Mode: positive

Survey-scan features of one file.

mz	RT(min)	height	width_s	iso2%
130.970	5.95	5.7e1	12	-
1477.423	5.95	1.9e1	4	-
1704.887	5.96	1.0e2	7	-
1473.314	5.97	1.5e1	4	-
1024.970	5.98	1.8e1	6	-
741.212	5.99	2.7e1	5	-
128.953	6.02	5.6e1	3	-
982.883	6.03	2.3e1	5	-
141.968	6.04	4.8e1	5	-
139.983	6.04	1.1e1	3	-
112.019	6.05	2.7e1	7	-
469.123	6.06	5.9e1	7	-
660.223	6.06	3.4e1	5	-
102.089	6.06	1.1e1	6	-
139.028	6.09	9.1e0	5	-
659.214	6.10	8.9e1	3	-
112.963	6.11	1.8e1	4	-
1310.300	6.11	1.6e1	6	-
186.961	6.11	5.0e1	4	-
117.934	6.12	9.4e0	6	-
671.209	6.13	7.6e1	4	-
128.956	6.17	6.9e1	9	-
169.974	6.17	1.5e1	5	-
114.974	6.17	1.4e1	5	-
982.691	6.19	7.1e0	4	-
557.171	6.20	8.1e1	3	-
643.178	6.21	3.0e1	4	-
823.332	6.22	4.6e1	3	-
557.173	6.25	9.5e1	2	-
644.194	6.25	1.5e1	3	-
158.002	6.25	9.1e0	4	-
111.021	6.26	7.3e1	11	-
558.165	6.27	3.3e1	6	-
114.971	6.27	1.2e1	5	-
128.954	6.27	6.6e1	8	-
186.964	6.27	4.9e1	12	-
1704.674	6.27	1.2e1	4	-
112.011	6.28	2.8e1	5	-
983.148	6.32	1.4e1	5	-
161.133	6.34	2.3e1	3	-
139.991	6.34	1.2e1	7	-
778.250	6.35	4.6e1	4	-
179.147	6.36	5.5e1	4	-
481.334	6.36	5.1e1	3	-
805.334	6.37	1.6e1	5	-
669.187	6.38	8.0e1	5	-
171.993	6.38	1.6e1	6	-
112.957	6.38	1.1e1	5	-
111.987	6.38	2.3e1	5	-
744.212	6.38	1.1e1	4	-
442.271	6.40	5.4e1	8	-
113.964	6.40	4.7e1	3	-
110.018	6.40	2.4e1	4	-
447.223	6.41	5.0e1	6	-
112.018	6.42	2.6e1	9	-
493.122	6.42	1.4e1	4	-
810.297	6.43	7.0e1	7	-
177.063	6.43	3.3e1	4	-
600.361	6.43	2.7e1	6	-
547.294	6.44	8.8e1	6	-
556.167	6.44	6.9e1	5	-
281.230	6.44	3.8e1	6	-
405.109	6.44	2.2e1	3	-
169.988	6.44	2.0e1	4	-
874.190	6.44	6.4e1	6	-
255.216	6.45	6.2e1	7	-
139.994	6.45	1.3e1	4	-
111.522	6.47	1.0e1	4	-
111.983	6.49	2.5e1	7	-
405.129	6.49	2.4e1	5	-
420.119	6.49	1.3e1	4	-
115.966	6.50	2.3e1	12	-
166.089	6.50	2.0e1	4	-
1048.683	6.50	7.1e0	4	-
110.024	6.52	1.8e1	5	-
100.508	6.52	1.5e1	18	-
128.957	6.53	7.2e1	7	-
926.260	6.53	6.1e0	4	-
141.962	6.55	4.7e1	5	-
143.966	6.55	1.0e1	6	-
110.020	6.56	2.3e1	8	-
513.295	6.56	1.3e1	4	-
1209.629	6.56	7.1e0	3	-
700.201	6.56	7.1e0	4	-
130.970	6.57	7.4e1	36	-
111.982	6.58	2.7e1	10	-
112.022	6.60	2.5e1	4	-
139.999	6.61	1.8e1	7	-
186.964	6.64	5.5e1	10	-
145.965	6.64	7.1e0	5	-
117.940	6.65	9.1e0	5	-
111.537	6.66	4.6e0	4	-
112.966	6.67	1.6e1	10	-
115.961	6.70	1.7e1	5	-
843.220	6.71	1.5e1	4	-
184.989	6.72	1.3e1	6	-
128.955	6.73	7.1e1	17	-
114.970	6.73	1.2e1	5	-
102.499	6.73	6.1e0	4	-
125.966	6.73	5.1e0	5	-
